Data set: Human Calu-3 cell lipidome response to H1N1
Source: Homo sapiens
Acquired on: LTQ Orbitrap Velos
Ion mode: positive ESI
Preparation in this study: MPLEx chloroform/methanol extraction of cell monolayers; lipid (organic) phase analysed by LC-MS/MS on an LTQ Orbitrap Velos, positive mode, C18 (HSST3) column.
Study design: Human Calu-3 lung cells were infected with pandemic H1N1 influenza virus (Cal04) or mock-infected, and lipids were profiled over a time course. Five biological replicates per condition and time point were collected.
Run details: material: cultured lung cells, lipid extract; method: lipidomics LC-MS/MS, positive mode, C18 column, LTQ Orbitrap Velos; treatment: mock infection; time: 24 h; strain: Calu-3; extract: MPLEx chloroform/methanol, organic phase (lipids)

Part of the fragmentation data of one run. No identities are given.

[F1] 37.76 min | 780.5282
721.513 : 9999
780.526 : 5732
737.501 : 1627
762.568 : 1273
720.682 : 1190
184.054 : 683
763.769 : 669
639.481 : 599
724.447 : 586
597.696 : 585
722.646 : 483
695.131 : 420
682.572 : 381
719.685 : 358

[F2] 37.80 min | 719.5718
678.202 : 9999
184.065 : 9688
702.248 : 8418
688.268 : 7737
478.266 : 7060
698.064 : 6648
690.050 : 6219
540.556 : 6215
676.652 : 5588
641.041 : 5252
683.539 : 5054
452.483 : 4974
437.261 : 4318
696.629 : 4037

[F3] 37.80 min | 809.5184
184.073 : 9999
146.982 : 1366
185.076 : 1237
626.528 : 707
690.009 : 385
677.254 : 379
408.733 : 366
262.856 : 355
735.399 : 342
495.204 : 341
423.012 : 336
263.715 : 332
508.492 : 321
159.050 : 317

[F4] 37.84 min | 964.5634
884.500 : 9999
866.541 : 3498
946.759 : 2010
879.632 : 1889
885.468 : 1634
722.527 : 1382
904.613 : 1343
844.589 : 1302
820.435 : 980
905.710 : 721
955.216 : 709
821.402 : 675
917.945 : 663
701.283 : 612

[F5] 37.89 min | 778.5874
184.000 : 9999
760.558 : 2558
184.995 : 2129
186.063 : 958
719.470 : 804
735.552 : 550
736.795 : 329
655.710 : 303
761.587 : 267
680.639 : 228
513.295 : 203

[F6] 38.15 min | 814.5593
755.485 : 9999
184.044 : 7299
796.674 : 5859
727.781 : 2790
771.609 : 1689
629.595 : 1517
797.589 : 1390
673.621 : 1291
756.562 : 1251
475.303 : 1089
305.957 : 1001
805.077 : 950
736.539 : 949
740.524 : 931

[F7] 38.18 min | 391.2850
279.148 : 9999
148.977 : 7904
113.073 : 2712
261.133 : 2333
167.101 : 1503
373.339 : 1209
251.127 : 388
335.302 : 263
349.220 : 255
331.176 : 231

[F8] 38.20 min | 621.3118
621.304 : 9999
509.185 : 2627
335.177 : 1678
271.205 : 1615
279.115 : 1209
433.154 : 1178
453.123 : 761
215.143 : 716
565.246 : 646
223.052 : 528
415.180 : 303
213.163 : 270
243.174 : 267
159.081 : 221

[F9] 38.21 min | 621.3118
621.318 : 9999
565.250 : 4155
433.116 : 1351
509.217 : 1254
415.199 : 793
335.232 : 583
271.149 : 437
239.148 : 254
453.093 : 231
279.083 : 227
377.166 : 220
295.085 : 198
351.215 : 153
225.057 : 141

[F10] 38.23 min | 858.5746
184.044 : 9999
840.585 : 6697
799.487 : 3835
771.589 : 3390
673.692 : 2800
502.213 : 2511
841.457 : 2358
503.244 : 2020
504.770 : 1972
501.281 : 1961
519.265 : 1837
520.339 : 1688
598.540 : 1662
185.044 : 1648

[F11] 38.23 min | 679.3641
184.073 : 9999
185.077 : 2429
186.077 : 1495
358.707 : 482
419.426 : 481
424.077 : 450
619.935 : 417
566.892 : 389
90.987 : 381
513.184 : 372
92.121 : 351

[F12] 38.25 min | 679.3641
661.231 : 9999
590.354 : 6425
662.710 : 6003
619.264 : 5284
492.758 : 5260
593.769 : 4408
612.350 : 3797
303.335 : 3468
409.099 : 3267
307.325 : 3110
385.053 : 3054
341.235 : 2852
635.026 : 2423
506.553 : 2314

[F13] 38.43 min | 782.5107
219.174 : 9999
260.164 : 4899
346.176 : 3130
303.170 : 2358
184.073 : 2159
599.501 : 565
146.982 : 418
641.512 : 374

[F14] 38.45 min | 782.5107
564.313 : 9999
723.590 : 4802
260.127 : 2812
346.161 : 2636
641.524 : 1460
219.187 : 895
599.659 : 861
303.144 : 844
764.469 : 798
722.894 : 621
739.690 : 561
184.028 : 518
746.651 : 303
738.953 : 296

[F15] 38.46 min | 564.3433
346.159 : 9999
260.137 : 1323
219.143 : 1040
547.364 : 213

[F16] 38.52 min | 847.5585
219.174 : 9999
184.073 : 3852
298.990 : 3698
313.274 : 2766
280.974 : 2427
311.258 : 2372
205.159 : 2103
703.421 : 1765
549.488 : 1710
552.343 : 1659
334.176 : 1105
664.502 : 1049
516.309 : 769
131.985 : 648

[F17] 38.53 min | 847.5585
847.556 : 9999
770.612 : 6352
298.972 : 4602
552.389 : 4394
829.690 : 3291
517.161 : 3239
703.486 : 1950
609.252 : 1500
611.251 : 1468
591.276 : 1371
798.438 : 1316
788.586 : 1174
787.663 : 1118
508.325 : 1074

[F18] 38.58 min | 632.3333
576.435 : 9999
613.381 : 5098
572.284 : 3673
571.370 : 3076
265.305 : 2891
163.031 : 2615
414.031 : 1499
521.368 : 1443
509.523 : 1436
319.381 : 1228
615.399 : 1182
614.396 : 1121
229.186 : 977
410.168 : 876

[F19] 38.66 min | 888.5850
870.605 : 9999
801.621 : 8631
455.413 : 7055
871.347 : 5733
829.283 : 4466
456.349 : 4400
827.150 : 4207
832.152 : 4035
830.297 : 3607
715.410 : 3401
879.495 : 3361
724.517 : 3351
778.826 : 3014
852.908 : 2987

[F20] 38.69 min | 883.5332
184.073 : 9999
283.019 : 5937
313.273 : 5815
623.500 : 4880
367.261 : 4699
311.237 : 3144
293.226 : 1904
615.488 : 1886
284.022 : 1672
641.510 : 1344
269.226 : 998
283.240 : 923
601.517 : 879
739.492 : 840

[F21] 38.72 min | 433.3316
289.060 : 9999
275.083 : 8583
127.016 : 5053
141.158 : 4919
320.862 : 1908
293.175 : 1828
85.056 : 1710
322.839 : 1477
307.126 : 1454
99.065 : 1063
149.002 : 477
318.914 : 285
273.980 : 207

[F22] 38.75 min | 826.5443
808.656 : 9999
767.538 : 8593
184.048 : 5557
606.465 : 5314
641.607 : 3902
490.436 : 2952
646.609 : 1800
508.433 : 1761
620.364 : 1693
790.485 : 1196
643.521 : 1115
809.472 : 1039
739.038 : 913
500.146 : 834

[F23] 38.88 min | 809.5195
184.073 : 9999
626.526 : 1621
146.981 : 1105
185.077 : 1024
541.432 : 402
438.063 : 335
713.581 : 303
484.528 : 291
651.447 : 278
428.655 : 266
428.700 : 265
280.727 : 264

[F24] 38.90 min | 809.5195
750.593 : 9999
724.619 : 2409
791.624 : 2152
626.533 : 1698
723.967 : 1009
668.741 : 977
765.683 : 867
748.482 : 832
766.610 : 652
746.772 : 646
184.046 : 643
749.706 : 597
441.040 : 531
624.661 : 507

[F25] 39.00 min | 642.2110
361.270 : 9999
623.584 : 3210
613.368 : 3179
284.328 : 3175
615.373 : 3022
454.927 : 1872
626.147 : 1788
494.542 : 1488
437.226 : 1372
301.216 : 1286
581.563 : 1243
598.110 : 1174
340.372 : 1103
591.274 : 1071

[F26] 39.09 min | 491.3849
473.412 : 9999
474.383 : 3561
446.348 : 2606
455.292 : 2417
433.401 : 2332
431.224 : 1950
475.205 : 1669
415.383 : 1438
448.067 : 1197
306.067 : 1076
134.945 : 1047
351.184 : 1013
184.235 : 951
307.325 : 942

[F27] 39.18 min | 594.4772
576.539 : 9999
575.559 : 7765
577.384 : 6576
184.050 : 3034
535.500 : 2717
533.399 : 2242
534.482 : 2044
516.418 : 1877
517.412 : 1802
536.450 : 1506
463.484 : 1254
532.506 : 1113
339.254 : 958
520.294 : 958

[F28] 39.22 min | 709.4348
184.073 : 9999
526.459 : 1608
185.077 : 1568
146.982 : 629
650.452 : 549
549.519 : 491
186.077 : 466
262.253 : 439
419.304 : 383
502.290 : 372
433.393 : 342
150.158 : 338
555.439 : 338
159.171 : 330

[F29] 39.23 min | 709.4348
650.554 : 9999
611.287 : 4111
482.298 : 3863
585.560 : 3640
691.437 : 2561
454.371 : 1570
380.135 : 1510
351.338 : 1206
703.999 : 1016
690.739 : 981
282.971 : 954
262.284 : 947
309.040 : 834
529.455 : 689

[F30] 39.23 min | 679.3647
184.073 : 9999
185.077 : 2558
186.077 : 1020
133.086 : 892
309.272 : 632
551.117 : 512
283.092 : 490
261.290 : 487
525.604 : 457
220.867 : 447
128.051 : 427
339.893 : 426
582.540 : 416

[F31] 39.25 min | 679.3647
661.456 : 9999
525.564 : 9961
396.367 : 8074
670.472 : 6774
409.280 : 6569
406.119 : 5720
620.656 : 5384
595.152 : 5301
623.143 : 4752
449.377 : 4637
561.466 : 4325
262.018 : 3903
311.387 : 3841
555.679 : 3682

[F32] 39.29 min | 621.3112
621.306 : 9999
565.295 : 4921
509.199 : 2593
433.301 : 1616
271.166 : 864
335.340 : 588
453.203 : 426
241.237 : 417
279.147 : 337
377.089 : 336
564.658 : 257
215.119 : 245
351.206 : 213
603.618 : 209

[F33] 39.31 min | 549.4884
549.484 : 9999
531.418 : 5082
313.239 : 2042
395.384 : 1587
237.160 : 1065
265.197 : 1003
211.107 : 741
239.235 : 719
532.396 : 520
321.237 : 514
219.150 : 505
134.998 : 313
394.464 : 234
506.249 : 226

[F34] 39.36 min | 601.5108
314.221 : 9999
315.261 : 5620
313.240 : 5278
270.183 : 1112
345.285 : 672
344.279 : 557
271.247 : 463
339.271 : 427
204.182 : 404
269.204 : 367
368.381 : 348
288.220 : 341
135.158 : 296
247.228 : 290

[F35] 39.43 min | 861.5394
601.518 : 9999
600.554 : 8453
523.162 : 6946
843.662 : 4654
759.396 : 2051
284.004 : 2022
428.351 : 1974
287.109 : 1922
536.576 : 1870
845.461 : 1650
505.120 : 1597
676.641 : 1505
825.787 : 1491
769.632 : 1462

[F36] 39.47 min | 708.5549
482.436 : 9999
483.465 : 3159
650.525 : 2473
528.581 : 1428
183.966 : 1263
560.525 : 895
588.288 : 812
262.230 : 682
464.274 : 648
617.355 : 633
597.418 : 615
637.644 : 612
690.816 : 604
480.581 : 590

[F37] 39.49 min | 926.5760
666.623 : 9999
866.960 : 6901
908.637 : 6505
313.297 : 5831
371.118 : 4885
894.571 : 4380
613.327 : 4038
547.216 : 3714
909.589 : 3703
640.303 : 3445
565.267 : 3247
665.462 : 3231
669.462 : 3111
603.483 : 2697

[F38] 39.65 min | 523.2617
159.052 : 9999
505.396 : 8410
215.074 : 5080
504.343 : 3063
253.119 : 2041
271.154 : 1482
467.217 : 1204
284.303 : 933
506.412 : 917
453.219 : 579
503.095 : 572
144.075 : 550
343.194 : 540
139.005 : 524

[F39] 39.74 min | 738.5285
184.073 : 9999
155.010 : 3027
738.518 : 2376
185.077 : 1680
211.036 : 1575
95.086 : 734
186.077 : 613
98.984 : 461
135.117 : 384
121.101 : 375
93.070 : 305
109.101 : 283
107.086 : 281
123.118 : 243

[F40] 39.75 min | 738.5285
680.578 : 9999
475.415 : 4221
602.651 : 3843
476.284 : 3663
155.009 : 2051
720.622 : 1969
319.260 : 1890
681.695 : 1689
598.615 : 1674
601.770 : 1645
320.373 : 1532
321.358 : 1482
584.629 : 1458
211.049 : 1315

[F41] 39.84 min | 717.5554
184.084 : 9999
699.858 : 1294
660.457 : 1096
219.143 : 1066
644.850 : 944
217.141 : 841
683.697 : 587
185.078 : 577
274.134 : 516
604.717 : 506
701.677 : 498
482.390 : 419
552.357 : 396
709.790 : 396

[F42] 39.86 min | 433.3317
275.097 : 9999
289.113 : 9940
141.059 : 4326
127.091 : 3110
320.911 : 1289
85.096 : 1157
307.204 : 1019
148.946 : 1011
293.220 : 954
322.940 : 821
318.909 : 280

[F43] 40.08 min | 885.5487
184.073 : 9999
625.519 : 2641
369.278 : 1194
283.019 : 850
185.077 : 801
285.024 : 772
313.273 : 720
339.289 : 642
269.225 : 428
287.235 : 380
343.261 : 304
284.020 : 288
295.243 : 276
91.973 : 230

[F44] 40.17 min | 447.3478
307.104 : 9999
289.191 : 4116
141.038 : 3989
85.108 : 910
166.941 : 703
99.098 : 480
148.967 : 387
83.066 : 290

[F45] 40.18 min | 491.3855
473.438 : 9999
433.318 : 2239
446.508 : 2016
431.437 : 1970
460.427 : 1913
474.213 : 1886
445.528 : 1366
482.051 : 1258
213.001 : 1144
417.204 : 1113
184.015 : 1109
269.283 : 1028
450.205 : 954
265.178 : 934

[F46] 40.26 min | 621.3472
621.349 : 9999
415.180 : 2385
225.067 : 1266
239.083 : 1080
229.099 : 801
337.193 : 720
509.185 : 345
281.130 : 267
271.205 : 255
433.153 : 253
279.115 : 179
161.096 : 163
285.162 : 161
453.124 : 130

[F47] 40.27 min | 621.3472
415.162 : 9999
565.282 : 3122
225.019 : 1832
337.172 : 1354
239.026 : 1288
229.034 : 1038
433.178 : 588
161.079 : 468
295.182 : 431
351.261 : 404
509.282 : 362
173.001 : 338
281.145 : 335
313.169 : 229

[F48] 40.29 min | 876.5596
858.739 : 9999
859.678 : 6140
817.594 : 4920
300.969 : 3805
789.523 : 3636
626.457 : 2788
613.518 : 2414
732.969 : 2031
532.430 : 1930
490.417 : 1906
796.832 : 1791
704.778 : 1790
675.636 : 1740
543.526 : 1718

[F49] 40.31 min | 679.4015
661.272 : 9999
662.771 : 6982
663.555 : 6013
633.505 : 4978
323.296 : 4692
309.375 : 4514
494.102 : 3183
453.447 : 2883
245.036 : 2399
307.186 : 2133
548.237 : 2056
517.493 : 1788
190.072 : 1570
621.555 : 1471

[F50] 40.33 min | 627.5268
340.371 : 9999
341.265 : 7680
339.258 : 5615
270.261 : 884
269.268 : 685
370.167 : 487
394.396 : 461
271.230 : 432
214.177 : 395
344.222 : 393
266.267 : 368
610.480 : 348
204.148 : 264
161.025 : 245

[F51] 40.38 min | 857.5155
283.019 : 9999
184.073 : 3525
576.506 : 2165
284.022 : 1670
598.487 : 405
265.008 : 376
575.504 : 335

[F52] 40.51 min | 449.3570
309.181 : 9999
308.156 : 6659
431.477 : 5283
141.097 : 5209
142.182 : 5146
291.179 : 4580
290.174 : 4379
85.118 : 2357
289.272 : 2131
143.106 : 1450
307.193 : 1200
149.003 : 674
393.231 : 580
166.917 : 520

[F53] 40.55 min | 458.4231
458.428 : 9999
325.283 : 8036
174.063 : 4768
440.427 : 877
326.360 : 402
156.120 : 324
441.460 : 189

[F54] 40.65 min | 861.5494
699.684 : 9999
353.141 : 7515
652.203 : 7329
519.584 : 5861
307.090 : 5738
701.510 : 5296
423.269 : 4093
690.579 : 3804
777.401 : 3127
369.083 : 3019
505.233 : 2449
680.272 : 2425
810.810 : 2407
481.221 : 2021

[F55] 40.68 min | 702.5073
184.037 : 9999
685.500 : 2434
684.755 : 990
365.414 : 806
571.690 : 696
485.327 : 576
185.047 : 572
641.015 : 564
643.589 : 540
577.274 : 522
419.512 : 453
483.178 : 438
414.088 : 435
599.610 : 405

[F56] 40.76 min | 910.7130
283.019 : 9999
285.023 : 4646
184.073 : 4475
284.022 : 3850
265.008 : 763
95.086 : 656
286.026 : 602
120.965 : 499
93.069 : 478
625.503 : 475
341.290 : 361
91.054 : 355
267.013 : 347
133.100 : 345

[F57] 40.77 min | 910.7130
650.524 : 9999
648.580 : 5009
649.554 : 4321
282.965 : 1673
285.000 : 1258
283.988 : 876
627.502 : 815
647.539 : 770
892.602 : 627
628.544 : 536
626.542 : 349
668.536 : 337
431.224 : 200

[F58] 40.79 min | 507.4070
451.272 : 9999
489.500 : 3424
409.381 : 2789
283.315 : 1125
219.264 : 539
413.104 : 522
255.060 : 511
369.310 : 461
401.056 : 429
151.175 : 416
395.196 : 373
389.428 : 372
490.251 : 364
475.454 : 356

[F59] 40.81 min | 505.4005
488.128 : 9999
460.361 : 2820
496.882 : 2286
459.326 : 1172
461.425 : 1036
267.259 : 951
418.324 : 893
360.407 : 875
207.195 : 528
378.240 : 514
349.250 : 440

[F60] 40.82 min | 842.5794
463.304 : 9999
500.562 : 8833
671.563 : 8254
184.070 : 7957
725.418 : 7898
450.249 : 7660
824.738 : 6881
806.941 : 6646
787.523 : 6486
825.555 : 5844
622.491 : 5735
524.401 : 5387
605.676 : 5289
649.423 : 4585

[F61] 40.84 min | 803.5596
219.099 : 9999
786.622 : 9096
785.745 : 6757
220.067 : 6703
184.017 : 2956
730.556 : 1249
221.173 : 1031
729.690 : 870
705.572 : 822
483.351 : 647
203.180 : 614
784.844 : 589
504.957 : 477
561.092 : 469

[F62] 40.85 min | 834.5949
816.600 : 9999
701.857 : 4933
530.509 : 4742
760.532 : 3489
684.503 : 3340
808.397 : 3204
754.339 : 2330
644.544 : 2213
806.309 : 2026
747.468 : 1746
545.385 : 1582
183.957 : 1231
788.294 : 1227
444.256 : 1184

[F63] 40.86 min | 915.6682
897.294 : 9999
842.486 : 6802
527.377 : 5726
773.977 : 5604
655.562 : 5588
633.514 : 5256
741.398 : 4966
601.627 : 4707
806.628 : 4367
547.533 : 4177
485.387 : 4113
453.751 : 4053
469.257 : 3881
779.578 : 3567

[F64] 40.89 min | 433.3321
275.072 : 9999
289.089 : 7118
320.874 : 6987
322.931 : 5307
141.041 : 3708
148.918 : 3672
127.152 : 2296
293.167 : 1297
307.228 : 1219
99.110 : 724
210.968 : 562
321.995 : 536
415.302 : 510
318.886 : 490

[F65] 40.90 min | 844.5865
659.665 : 9999
788.517 : 8813
672.749 : 6288
826.698 : 4616
732.375 : 3037
808.817 : 2595
830.935 : 2392
672.129 : 2058
792.950 : 1222
825.222 : 1183
502.516 : 1001
746.651 : 934
650.589 : 922
520.580 : 905

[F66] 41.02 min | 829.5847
612.475 : 9999
614.012 : 8548
812.956 : 8017
338.164 : 6120
713.485 : 4802
798.275 : 2857
673.562 : 2517
814.450 : 1759
545.603 : 1520

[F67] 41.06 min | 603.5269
265.154 : 9999
320.322 : 6097
321.283 : 5260
266.253 : 4373
264.178 : 2995
319.377 : 2442
163.055 : 2148
263.111 : 1991
529.532 : 1839
323.331 : 1774
267.217 : 1493
247.184 : 1426
322.290 : 1342
528.583 : 1234

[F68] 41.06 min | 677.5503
184.073 : 9999
185.077 : 2778
186.078 : 1249

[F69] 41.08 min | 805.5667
370.174 : 9999
588.341 : 6689
152.007 : 2605
241.156 : 2151
219.174 : 2118
184.073 : 370

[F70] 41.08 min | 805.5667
588.331 : 9999
370.140 : 5156
241.089 : 870

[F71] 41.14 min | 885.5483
625.540 : 9999
283.041 : 1708
283.969 : 735
624.568 : 651
601.560 : 612
603.605 : 572
339.315 : 473
867.694 : 473
343.287 : 431
623.539 : 427
285.034 : 375
581.423 : 348
529.540 : 304
602.771 : 222

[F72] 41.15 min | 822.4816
604.292 : 9999
518.334 : 2292
484.357 : 2195
460.320 : 1562
459.224 : 1473
639.445 : 1399
386.156 : 1132
804.504 : 1074
483.296 : 810
763.593 : 784
637.389 : 757
681.534 : 581
805.754 : 571
485.410 : 533

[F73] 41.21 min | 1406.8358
1124.282 : 9999
1389.693 : 6308
876.644 : 6157
1155.962 : 6098
1388.891 : 5781
675.628 : 4599
1261.667 : 3225
1046.912 : 1130

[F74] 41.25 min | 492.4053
236.235 : 9999
474.487 : 7856
264.317 : 2863
404.054 : 1283
462.505 : 881
447.499 : 652
252.210 : 479
273.854 : 226

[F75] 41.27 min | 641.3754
195.039 : 9999
623.559 : 8045
469.327 : 3101
605.193 : 2786
624.780 : 2621
597.692 : 2542
405.350 : 2001
437.354 : 1823
511.430 : 1790
400.339 : 1685
507.681 : 1545
567.753 : 1355
595.334 : 1354
285.214 : 1352

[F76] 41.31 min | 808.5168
808.515 : 9999
371.177 : 1214
370.174 : 1059
590.347 : 926
589.344 : 787
152.007 : 646
372.179 : 536
184.073 : 423
219.174 : 332
241.156 : 316
242.160 : 258
220.178 : 242
588.341 : 187
153.011 : 69

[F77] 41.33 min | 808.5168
590.390 : 9999
589.381 : 8176
371.162 : 4936
370.161 : 3895
588.400 : 1935
372.182 : 1911
241.102 : 848
242.121 : 534
749.528 : 358

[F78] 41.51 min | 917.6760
917.666 : 9999
881.628 : 9081
899.457 : 7114
675.532 : 2566
858.209 : 2417
900.524 : 2302
469.254 : 2224
470.403 : 2092
637.332 : 1772
499.302 : 1709
645.361 : 1478
755.583 : 1222
879.664 : 1126
409.324 : 1088

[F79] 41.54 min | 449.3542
290.130 : 9999
291.123 : 9809
142.178 : 8080
141.070 : 8061
309.253 : 6381
308.221 : 5546
289.110 : 4187
143.064 : 2912
85.071 : 2062
99.125 : 1562
307.090 : 1360
100.140 : 711
86.040 : 687
149.020 : 467

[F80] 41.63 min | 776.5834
522.374 : 9999
504.393 : 3894
758.538 : 2336
184.029 : 1344
634.432 : 564
566.682 : 540
523.298 : 478
492.432 : 463
655.571 : 459
719.836 : 424
385.334 : 410
654.415 : 299
591.528 : 286
377.250 : 273

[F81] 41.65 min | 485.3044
468.176 : 9999
425.143 : 3091
184.129 : 3050
365.264 : 3030
353.406 : 2928
447.708 : 2386
439.350 : 2379
242.760 : 2353
426.397 : 1997
227.101 : 1941
317.254 : 1547
443.440 : 1372
177.804 : 1232
137.175 : 780

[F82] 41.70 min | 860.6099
698.608 : 9999
801.699 : 8324
842.510 : 7099
675.591 : 4665
536.664 : 4462
786.435 : 4030
800.585 : 3487
282.968 : 2777
824.741 : 2612
503.312 : 2537
756.070 : 2259
284.000 : 2111
600.662 : 1966
628.512 : 1766

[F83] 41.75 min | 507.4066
409.384 : 9999
489.484 : 8164
471.446 : 4546
458.521 : 3930
387.276 : 3031
285.185 : 2917
365.286 : 2814
191.092 : 2654
267.237 : 2598
334.653 : 2587
457.380 : 2377
124.132 : 2308
498.883 : 2226
117.133 : 2042

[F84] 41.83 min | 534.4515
516.508 : 9999
517.451 : 7359
475.331 : 6564
281.102 : 6075
478.417 : 4376
498.556 : 3566
272.138 : 3038
240.170 : 3035
160.006 : 3032
211.008 : 1795
452.398 : 1700
460.375 : 1656
289.207 : 1644
476.489 : 1523

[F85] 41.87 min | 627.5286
340.279 : 9999
341.261 : 9228
339.267 : 6337
345.291 : 1476
270.129 : 1066
269.232 : 613
271.220 : 606
394.227 : 488
309.137 : 422
215.206 : 418
289.215 : 399
344.224 : 395
609.488 : 370
535.516 : 344

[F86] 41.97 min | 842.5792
518.473 : 9999
500.496 : 8432
262.251 : 7646
680.572 : 6127
824.633 : 1716
463.385 : 1687
787.632 : 1516
662.609 : 1448
688.641 : 1363
184.046 : 1149
643.594 : 1047
644.673 : 1031
755.454 : 1001
451.447 : 975

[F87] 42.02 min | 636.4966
581.264 : 9999
345.188 : 2553
184.018 : 2355
579.587 : 1698
618.341 : 1368
389.664 : 1244
610.187 : 1141
373.175 : 1013
576.166 : 807
433.729 : 758
317.078 : 712
619.496 : 565
466.292 : 391
381.098 : 357

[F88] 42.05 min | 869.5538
609.669 : 9999
851.759 : 4454
587.302 : 3000
842.164 : 2841
485.436 : 2484
781.360 : 2403
463.114 : 2162
854.295 : 1979
489.215 : 1888
287.023 : 1887
809.482 : 1864
627.178 : 1805
295.370 : 1751
825.387 : 1593

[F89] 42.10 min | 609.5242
281.325 : 9999
251.185 : 1355
369.225 : 1351
367.321 : 1348
223.169 : 1340
349.261 : 1307
171.107 : 1099
142.037 : 1024
155.114 : 1020
553.279 : 928
185.098 : 829
141.088 : 776
567.327 : 759
293.189 : 751

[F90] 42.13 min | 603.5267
263.212 : 9999
346.338 : 9954
265.312 : 6089
319.314 : 5885
529.562 : 5481
345.390 : 4123
340.376 : 3978
290.327 : 3758
585.668 : 3256
163.117 : 2824
266.294 : 2620
133.114 : 2604
328.346 : 2350
189.086 : 2341

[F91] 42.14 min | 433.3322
320.984 : 9999
322.964 : 5312
239.169 : 3315
141.098 : 3310
211.060 : 3235
415.336 : 2303
303.261 : 2190
429.101 : 2138
319.084 : 1467
259.327 : 1307
289.244 : 1297
377.422 : 1108
322.288 : 1052
387.329 : 865
